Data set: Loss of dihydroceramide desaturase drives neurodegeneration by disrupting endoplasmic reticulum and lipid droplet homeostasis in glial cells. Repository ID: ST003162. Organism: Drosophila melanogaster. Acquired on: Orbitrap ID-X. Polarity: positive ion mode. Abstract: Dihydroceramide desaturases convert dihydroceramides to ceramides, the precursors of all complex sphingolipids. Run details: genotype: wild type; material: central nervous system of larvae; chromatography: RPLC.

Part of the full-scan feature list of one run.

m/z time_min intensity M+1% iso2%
683.593 17.31 7.4e4 - -
697.609 17.31 6.8e4 53 -
726.661 17.31 4.8e4 66 -
830.481 17.31 3.7e4 - -
708.416 17.31 3.0e4 - -
834.493 17.32 9.4e4 - -
970.468 17.32 6.6e4 57 -
753.550 17.32 4.8e4 - -
754.574 17.32 3.5e4 50 -
936.462 17.32 2.6e4 - -
873.473 17.32 2.4e4 - -
840.510 17.33 6.9e4 57 -
992.450 17.33 4.3e4 56 -
493.855 17.33 2.6e4 - -
857.500 17.33 1.6e5 43 15
948.486 17.33 8.7e4 - -
661.538 17.33 5.3e4 - -
770.569 17.34 5.7e4 54 -
942.474 17.34 4.4e4 57 -
678.603 17.34 3.8e4 45 -
915.459 17.34 2.4e4 - -
919.471 17.35 3.2e4 - -
650.572 17.35 2.7e4 - -
635.536 17.35 5.3e4 35 -
621.520 17.35 4.5e4 44 -
732.553 17.36 1.5e5 50 14
664.587 17.36 1.2e5 47 -
600.468 17.36 1.0e5 24 -
599.465 17.37 1.5e5 - -
754.619 17.37 5.4e4 72 -
396.899 17.41 3.9e4 - -
480.426 17.41 2.7e4 - -
242.917 17.42 1.2e5 - -
703.575 17.42 3.3e4 52 -
939.822 17.42 3.1e4 68 -
513.843 17.42 2.7e4 - -
984.880 17.43 3.7e4 57 -
629.454 17.44 4.8e4 43 -
715.575 17.46 1.0e5 33 -
613.480 17.46 1.6e5 - -
